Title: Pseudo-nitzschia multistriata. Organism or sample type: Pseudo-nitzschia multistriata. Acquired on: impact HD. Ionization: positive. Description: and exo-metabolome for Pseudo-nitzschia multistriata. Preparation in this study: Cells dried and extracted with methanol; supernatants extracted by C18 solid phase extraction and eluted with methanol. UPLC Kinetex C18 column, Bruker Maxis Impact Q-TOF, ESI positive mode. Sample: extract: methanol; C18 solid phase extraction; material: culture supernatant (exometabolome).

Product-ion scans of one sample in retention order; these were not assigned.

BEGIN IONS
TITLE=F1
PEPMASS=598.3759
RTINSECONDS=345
124.0501 100
122.0587 22
427.2030 15
123.0054 8
295.1364 7
595.3856 6
125.0507 6
209.0546 6
311.1330 6
596.3701 5
363.1648 5
123.0564 5
181.0556 4
255.1005 4
351.1666 4
267.1018 3
END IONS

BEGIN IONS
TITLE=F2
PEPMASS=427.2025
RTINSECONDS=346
427.2018 100
142.9049 36
123.0037 11
347.2428 9
237.0889 7
235.1098 6
197.0530 5
295.1364 5
124.0496 4
137.0238 3
385.1712 3
425.2060 3
193.0578 2
209.0582 2
223.0702 2
177.0609 2
181.0548 2
353.1856 2
173.0505 2
267.0989 2
196.0781 2
139.0383 2
END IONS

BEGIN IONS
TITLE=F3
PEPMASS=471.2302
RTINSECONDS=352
471.2306 100
142.9048 19
469.3074 11
307.0936 8
251.0277 5
391.2715 4
209.0519 4
363.1573 3
469.2321 3
123.0045 2
469.1970 2
123.0451 2
160.9179 2
385.1692 2
207.0733 2
139.0367 2
177.0577 2
283.0908 2
197.0497 1
325.1462 1
347.2453 1
245.0967 1
END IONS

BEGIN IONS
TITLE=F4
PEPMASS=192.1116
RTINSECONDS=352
119.0117 100
91.0104 43
109.0254 17
120.0145 10
107.0331 7
120.0418 5
121.0506 5
130.0430 5
134.0629 5
132.0467 4
END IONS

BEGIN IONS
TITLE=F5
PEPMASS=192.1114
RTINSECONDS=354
119.0117 100
91.0102 53
109.0260 17
120.0146 11
192.1121 7
92.0148 6
114.0522 4
END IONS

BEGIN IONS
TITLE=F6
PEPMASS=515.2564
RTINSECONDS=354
515.2587 100
142.9048 8
237.0876 5
363.1633 4
395.3049 4
435.2984 3
197.0574 3
251.0256 2
513.4067 2
124.0495 2
396.3060 2
193.0555 2
137.0244 2
295.1336 2
195.0710 2
179.0791 2
137.0618 2
269.1107 2
209.0532 1
513.2715 1
391.2693 1
207.0746 1
END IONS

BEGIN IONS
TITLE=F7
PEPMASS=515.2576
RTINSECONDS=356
515.2585 100
395.3046 6
142.9058 4
123.0037 4
435.2990 4
195.0747 4
181.0582 4
179.0420 3
255.0979 3
513.2707 2
137.0210 2
363.1577 2
267.1032 2
197.0563 2
396.3052 2
307.0982 2
209.0572 2
223.0714 2
235.0746 2
239.0996 2
160.9197 1
251.1013 1
END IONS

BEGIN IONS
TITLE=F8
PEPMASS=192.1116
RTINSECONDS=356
119.0119 100
91.0106 42
109.0254 13
192.1133 11
120.0153 9
148.0780 5
174.0591 5
149.0862 4
93.0256 4
END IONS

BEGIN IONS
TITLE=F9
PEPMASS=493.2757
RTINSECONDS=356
413.3148 100
414.3177 31
363.1601 7
307.0933 6
137.0230 5
491.2915 4
441.2108 4
END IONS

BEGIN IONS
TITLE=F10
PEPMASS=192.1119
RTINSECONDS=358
119.0114 100
91.0110 78
109.0237 14
192.1113 9
120.0126 9
134.0618 5
92.0133 5
129.0310 4
END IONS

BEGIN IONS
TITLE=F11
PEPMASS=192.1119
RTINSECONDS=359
119.0126 100
91.0104 48
109.0231 18
192.1107 16
64.9919 6
120.0141 6
134.0624 4
118.0263 4
END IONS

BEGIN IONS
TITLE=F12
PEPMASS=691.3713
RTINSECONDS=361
691.3685 100
571.4191 4
689.5250 2
255.1015 2
329.1405 2
688.4603 2
123.0064 2
237.0886 2
572.4305 2
519.2542 1
253.0825 1
603.3201 1
197.0506 1
271.0963 1
349.1833 1
209.0541 1
395.1523 1
689.4221 1
387.1898 1
223.0720 1
325.1493 1
137.0224 1
END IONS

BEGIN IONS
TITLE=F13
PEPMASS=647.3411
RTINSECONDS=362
647.3414 100
527.3884 5
123.0038 4
197.0539 4
329.1403 3
237.0878 3
209.0537 3
195.0725 3
335.2058 3
139.0396 3
377.2169 2
349.1777 2
645.4407 2
559.2897 2
137.0229 2
379.1991 2
211.0664 2
133.0444 2
173.0495 2
191.0379 2
177.0587 2
239.0662 2
END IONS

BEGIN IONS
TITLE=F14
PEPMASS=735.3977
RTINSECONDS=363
735.3959 100
209.0534 3
733.5598 3
635.4705 2
633.4621 2
123.0044 2
197.0508 2
647.3387 2
495.2570 2
341.1470 2
397.1762 2
339.1247 1
359.1573 1
271.1086 1
184.0461 1
251.1047 1
371.1578 1
377.2639 1
205.0618 1
345.1375 1
615.4437 1
429.2084 1
END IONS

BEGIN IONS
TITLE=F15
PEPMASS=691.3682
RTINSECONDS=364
691.3699 100
329.1445 8
335.1674 6
211.0686 6
237.0898 6
325.1516 6
689.5158 5
603.3070 5
369.1774 5
387.1806 5
137.0205 5
688.4321 5
337.1468 4
271.0975 4
689.4048 4
345.1554 4
323.1280 4
217.0839 3
275.1414 3
367.1424 3
221.0912 3
345.2653 3
END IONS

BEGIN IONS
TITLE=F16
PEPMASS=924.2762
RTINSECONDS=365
355.0579 100
359.0165 42
371.0902 39
299.0455 38
429.0807 35
356.0589 33
357.0561 19
223.0403 18
284.9925 18
445.1126 14
360.0174 13
430.0821 13
372.0914 13
373.0773 11
225.0202 9
300.0464 9
361.0160 8
167.0244 7
297.0664 7
431.0780 7
239.0741 6
446.1152 5
END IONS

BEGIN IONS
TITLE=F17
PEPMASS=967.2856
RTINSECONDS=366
355.0584 100
429.0818 45
359.0152 44
299.0463 37
356.0584 30
371.0912 26
357.0576 18
430.0823 18
284.9933 17
239.0725 17
167.0253 15
223.0401 14
360.0154 14
445.1145 12
372.0935 11
361.0135 10
225.0201 10
373.0772 9
300.0487 9
415.0304 9
431.0767 9
240.0733 7
END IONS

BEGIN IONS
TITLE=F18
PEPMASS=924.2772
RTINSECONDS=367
355.0578 100
359.0164 44
299.0458 43
371.0907 38
356.0587 34
429.0809 32
223.0406 20
357.0562 18
284.9928 18
360.0171 15
430.0826 13
445.1129 13
372.0916 11
300.0471 10
373.0765 10
297.0660 9
361.0150 9
167.0254 8
225.0205 8
431.0792 8
239.0737 8
446.1134 6
END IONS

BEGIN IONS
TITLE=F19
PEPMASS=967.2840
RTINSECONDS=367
355.0583 100
359.0170 54
429.0810 48
299.0448 41
356.0605 35
371.0916 31
357.0555 25
430.0793 25
239.0731 22
361.0113 16
373.0783 16
223.0398 16
360.0203 15
300.0462 14
225.0190 13
431.0807 13
372.0883 12
167.0266 12
445.1092 7
284.9927 7
415.0306 6
241.0692 5
END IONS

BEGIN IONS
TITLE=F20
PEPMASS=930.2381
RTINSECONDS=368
356.0585 100
357.0555 96
355.0572 94
299.0462 51
930.2351 49
359.0149 48
360.0193 44
431.0806 42
284.9940 38
358.0552 35
371.0859 35
223.0418 34
361.0155 32
301.0437 31
373.0858 28
300.0465 26
374.0832 25
429.0817 24
225.0226 22
430.0922 21
372.0937 21
286.9901 18
END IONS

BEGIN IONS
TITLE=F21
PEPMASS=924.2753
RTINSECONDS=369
355.0578 100
299.0467 47
371.0905 47
359.0160 44
356.0577 39
429.0809 30
357.0534 23
223.0387 18
284.9918 18
360.0202 17
430.0808 13
373.0785 13
372.0893 11
297.0663 11
361.0157 11
225.0207 10
431.0833 10
445.1106 9
167.0244 7
922.0159 7
301.0433 6
300.0446 6
END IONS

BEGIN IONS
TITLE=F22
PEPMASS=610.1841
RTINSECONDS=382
355.0583 100
239.0738 56
299.0458 52
284.9926 46
356.0589 31
167.0254 25
418.9880 25
357.0569 21
300.0463 14
285.9946 12
415.0300 11
91.0144 11
419.9866 11
344.9620 10
72.9998 10
301.0436 10
240.0745 10
149.0121 9
303.0040 9
281.0329 8
221.0603 8
286.9906 7
END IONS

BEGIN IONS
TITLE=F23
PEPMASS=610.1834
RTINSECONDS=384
355.0560 100
239.0737 77
299.0451 59
284.9932 48
167.0245 37
356.0582 31
418.9895 30
357.0536 22
373.0675 17
300.0459 15
72.9992 13
240.0754 13
286.9900 10
91.0143 9
419.9868 9
415.0270 9
344.9630 9
266.9789 9
197.0528 9
303.0075 9
400.9779 7
221.0580 6
END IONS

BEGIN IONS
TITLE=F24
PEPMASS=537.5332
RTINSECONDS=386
282.2616 100
283.2652 18
299.2895 16
281.2783 10
497.2759 6
307.0943 4
300.2929 4
363.1617 3
END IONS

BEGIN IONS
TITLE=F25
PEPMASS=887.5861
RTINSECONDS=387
887.5858 100
830.5135 87
831.5181 50
635.3717 30
832.5223 15
636.3750 14
775.4575 7
637.3787 5
666.4297 4
692.4443 4
776.4637 4
829.5076 3
END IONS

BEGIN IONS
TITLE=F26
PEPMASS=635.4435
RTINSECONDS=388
635.4433 100
243.1144 12
620.4184 9
621.4235 4
579.3734 3
228.0890 2
605.3938 2
244.1171 2
578.3739 2
622.4271 1
563.3433 1
633.4610 1
209.0553 1
606.4053 1
633.3329 1
123.0042 1
351.1742 1
137.0231 1
295.1330 1
580.3859 1
365.1866 1
430.2728 1
END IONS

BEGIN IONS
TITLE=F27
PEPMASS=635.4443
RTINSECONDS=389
635.4437 100
243.1148 14
620.4210 10
621.4235 5
579.3777 2
578.3701 2
228.0912 2
244.1196 2
605.3969 2
261.1274 1
563.3454 1
606.3976 1
580.3811 1
622.4243 1
633.3414 1
229.0936 1
377.2740 1
END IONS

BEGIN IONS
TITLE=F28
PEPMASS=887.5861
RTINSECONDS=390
887.5862 100
830.5140 85
831.5182 57
635.3705 33
832.5215 15
636.3755 14
775.4564 9
278.1737 4
666.4240 4
637.3759 4
692.4402 4
776.4626 3
619.3755 3
833.5212 3
END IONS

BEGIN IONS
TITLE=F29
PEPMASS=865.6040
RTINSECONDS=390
195.1118 100
151.1160 29
149.0999 18
167.1145 17
109.0612 15
139.0409 15
196.1143 11
399.2783 8
152.1204 5
125.0593 4
111.0396 4
251.1038 3
153.0593 3
409.2267 3
END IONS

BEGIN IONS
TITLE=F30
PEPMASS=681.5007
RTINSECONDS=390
165.0617 100
221.1290 66
392.2948 61
281.1721 60
495.2607 60
607.3888 56
551.3217 42
225.1044 39
663.4545 32
637.4530 30
389.1986 29
68.9969 28
608.3918 20
197.0526 18
678.3793 18
337.2397 17
341.1464 17
251.1060 16
333.1386 16
282.1791 16
237.0861 16
255.1017 15
END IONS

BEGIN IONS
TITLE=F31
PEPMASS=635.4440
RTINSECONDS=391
635.4429 100
243.1147 15
620.4178 9
228.0893 4
621.4198 4
605.3944 3
579.3762 2
578.3669 2
633.3421 1
606.3988 1
244.1210 1
329.1454 1
622.4231 1
564.3479 1
633.4718 1
261.1292 1
633.4172 1
137.0218 1
417.2729 1
229.0961 1
563.3386 1
209.0504 1
END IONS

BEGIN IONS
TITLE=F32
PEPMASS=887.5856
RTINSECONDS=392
830.5134 100
887.5865 87
831.5167 55
635.3685 44
832.5206 25
636.3770 16
775.4581 11
278.1727 9
123.0040 9
776.4591 7
209.0531 6
193.0574 5
385.1733 5
181.0574 5
885.5268 5
666.4220 5
692.4399 5
815.4876 4
469.2001 4
196.1154 4
197.0506 4
619.3647 4
END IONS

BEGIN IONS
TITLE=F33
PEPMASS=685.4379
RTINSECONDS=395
685.4379 100
END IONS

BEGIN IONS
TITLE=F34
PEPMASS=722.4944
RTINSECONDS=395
685.4373 100
551.3262 46
495.2611 45
607.3904 41
663.4550 24
686.4410 23
552.3290 18
608.3948 17
496.2655 14
664.4581 11
439.1956 8
553.3334 4
END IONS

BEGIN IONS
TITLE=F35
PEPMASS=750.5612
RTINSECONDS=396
88.0684 100
551.3262 36
495.2616 28
607.3877 19
663.4587 11
552.3328 11
664.4594 11
608.3940 11
86.0515 10
439.1939 9
496.2691 6
89.0709 5
609.4004 4
90.0487 4
88.0324 4
END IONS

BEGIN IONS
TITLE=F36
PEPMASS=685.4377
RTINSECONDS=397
685.4380 100
END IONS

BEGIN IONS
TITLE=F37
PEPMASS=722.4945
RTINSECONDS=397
685.4370 100
551.3262 52
495.2615 48
607.3901 44
663.4548 26
686.4415 22
552.3294 18
608.3940 18
496.2642 14
664.4578 12
439.1964 9
553.3331 4
609.3964 4
END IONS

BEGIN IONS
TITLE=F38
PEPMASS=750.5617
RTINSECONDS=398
88.0683 100
551.3268 35
495.2591 24
607.3953 22
496.2704 11
608.3988 10
89.0708 10
663.4554 10
90.0479 9
552.3289 8
86.0524 8
664.4520 8
440.1932 4
84.0356 3
94.0223 3
END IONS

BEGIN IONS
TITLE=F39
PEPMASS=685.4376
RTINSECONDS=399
685.4377 100
END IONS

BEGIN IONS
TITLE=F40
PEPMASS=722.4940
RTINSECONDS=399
685.4384 100
551.3264 47
495.2614 45
607.3904 37
663.4550 23
686.4412 21
608.3945 18
552.3301 17
496.2648 14
664.4579 10
439.1955 8
553.3337 3
END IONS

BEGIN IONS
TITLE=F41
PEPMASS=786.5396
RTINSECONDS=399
122.0592 100
124.0499 37
607.3901 17
551.3257 15
495.2610 14
663.4545 11
123.0631 10
552.3296 6
608.3929 6
496.2635 4
664.4588 4
125.0530 3
END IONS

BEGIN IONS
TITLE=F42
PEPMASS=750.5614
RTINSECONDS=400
88.0683 100
551.3282 27
495.2575 21
607.3923 19
552.3276 10
663.4572 10
664.4584 9
89.0710 7
86.0510 6
608.3951 6
123.0041 6
496.2722 4
90.0477 4
223.0664 3
137.0205 3
84.0351 3
END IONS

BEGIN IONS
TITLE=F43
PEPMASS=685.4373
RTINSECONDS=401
685.4376 100
END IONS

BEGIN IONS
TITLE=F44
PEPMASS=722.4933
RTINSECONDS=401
685.4373 100
551.3250 38
495.2610 36
607.3904 31
686.4413 22
663.4535 18
552.3286 17
608.3948 16
496.2644 11
664.4601 9
439.1964 7
609.3981 3
END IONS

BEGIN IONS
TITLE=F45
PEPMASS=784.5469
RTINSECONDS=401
122.0590 100
124.0501 28
607.3936 13
551.3259 13
495.2619 9
123.0607 9
663.4505 6
552.3317 5
608.3939 4
496.2704 4
664.4595 3
END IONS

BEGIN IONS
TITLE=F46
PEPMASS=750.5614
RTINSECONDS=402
88.0680 100
551.3262 28
607.3873 21
495.2631 15
86.0530 13
181.0541 13
663.4542 12
89.0717 11
195.0671 9
496.2634 9
197.0512 7
179.0416 7
219.1121 7
747.3732 7
193.0640 6
335.2082 6
397.1728 6
123.0040 5
355.1481 5
313.1422 5
375.0921 5
407.1911 5
END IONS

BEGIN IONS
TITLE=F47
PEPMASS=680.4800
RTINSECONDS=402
495.2633 100
551.3239 93
607.3895 71
663.4549 38
608.3898 37
552.3295 36
496.2658 32
439.1964 23
664.4604 16
677.3686 13
678.3685 11
123.0041 10
497.2656 9
323.1331 9
553.3392 7
237.0918 7
665.4684 7
440.2010 7
307.1315 6
677.4583 6
211.0699 5
293.1680 5
END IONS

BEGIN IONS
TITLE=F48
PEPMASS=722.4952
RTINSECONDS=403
685.4363 100
551.3257 41
495.2595 39
607.3913 32
686.4398 21
663.4551 18
552.3290 16
608.3943 12
496.2633 10
439.1944 8
664.4568 5
END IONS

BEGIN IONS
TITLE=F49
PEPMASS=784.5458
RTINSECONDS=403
122.0592 100
124.0495 22
551.3251 10
607.3918 10
495.2609 10
123.0621 10
608.4002 5
663.4584 5
664.4609 5
552.3303 4
496.2601 3
END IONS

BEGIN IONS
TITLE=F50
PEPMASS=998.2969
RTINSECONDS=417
355.0574 100
359.0168 43
371.0908 41
299.0456 38
429.0809 32
356.0590 32
357.0565 17
223.0403 15
284.9916 14
372.0911 14
445.1128 12
430.0820 11
373.0776 10
360.0173 10
361.0134 10
300.0462 9
297.0677 7
225.0199 7
431.0759 7
415.0258 6
167.0251 6
503.1013 6
END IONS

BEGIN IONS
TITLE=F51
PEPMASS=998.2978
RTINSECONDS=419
355.0580 100
299.0459 43
359.0164 39
371.0909 39
429.0813 33
356.0594 30
357.0565 18
223.0405 16
372.0921 14
430.0824 13
445.1139 13
360.0168 12
284.9922 11
167.0258 9
239.0737 9
300.0459 9
373.0803 8
431.0778 8
297.0650 7
361.0145 7
225.0206 7
301.0441 6
END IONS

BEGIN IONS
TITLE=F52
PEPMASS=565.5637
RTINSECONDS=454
310.2960 100
282.2618 89
327.3220 26
281.2766 23
311.3010 22
283.2651 21
299.2908 20
309.3120 17
123.0030 9
565.5570 8
209.0523 8
563.2615 8
307.1336 6
309.1133 6
563.3796 5
249.0868 5
181.0536 5
193.0540 5
267.0980 5
311.1283 5
253.0815 4
293.1522 4
END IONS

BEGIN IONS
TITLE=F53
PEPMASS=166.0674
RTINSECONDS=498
124.0502 100
83.0166 28
148.0553 20
138.0564 6
125.0517 6
152.0305 5
148.0347 5
END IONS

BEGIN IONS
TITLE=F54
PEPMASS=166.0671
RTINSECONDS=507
124.0507 100
83.0152 15
148.0538 15
END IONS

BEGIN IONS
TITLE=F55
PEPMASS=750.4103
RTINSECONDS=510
709.3826 100
711.3829 48
710.3868 42
712.3846 17
750.4143 6
713.3887 3
END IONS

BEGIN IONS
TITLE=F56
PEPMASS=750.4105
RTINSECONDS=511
709.3823 100
711.3829 47
710.3866 43
712.3844 16
750.4108 6
713.3912 3
END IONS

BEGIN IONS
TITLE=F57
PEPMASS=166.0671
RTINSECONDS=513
124.0495 100
83.0140 18
148.0536 10
125.0533 9
107.0216 7
END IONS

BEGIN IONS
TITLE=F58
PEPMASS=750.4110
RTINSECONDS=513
709.3827 100
711.3826 48
710.3862 43
712.3851 16
750.4099 5
713.3859 3
END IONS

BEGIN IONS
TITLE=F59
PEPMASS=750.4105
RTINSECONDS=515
709.3831 100
710.3869 47
711.3834 47
712.3855 17
750.4114 6
END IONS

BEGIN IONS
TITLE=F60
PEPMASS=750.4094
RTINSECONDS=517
709.3828 100
711.3818 51
710.3853 43
712.3831 20
750.4112 7
88.0688 4
END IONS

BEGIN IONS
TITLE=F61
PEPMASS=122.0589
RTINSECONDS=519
122.0586 100
107.0317 21
106.0236 14
120.0436 9
79.0074 8
95.0061 7
105.0043 7
94.0221 4
80.0112 2
92.0050 2
108.0373 2
END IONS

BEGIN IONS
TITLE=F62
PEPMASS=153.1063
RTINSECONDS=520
153.1065 100
96.0368 10
111.0508 7
125.0703 6
98.0404 6
108.0401 3
126.0702 2
137.0644 2
END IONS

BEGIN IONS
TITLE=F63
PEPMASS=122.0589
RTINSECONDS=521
122.0589 100
107.0325 25
79.0081 22
106.0240 16
105.0044 15
120.0420 11
95.0072 9
108.0355 5
94.0240 4
96.0067 3
76.9925 3
106.0073 3
81.0222 2
65.9963 2
80.0107 2
END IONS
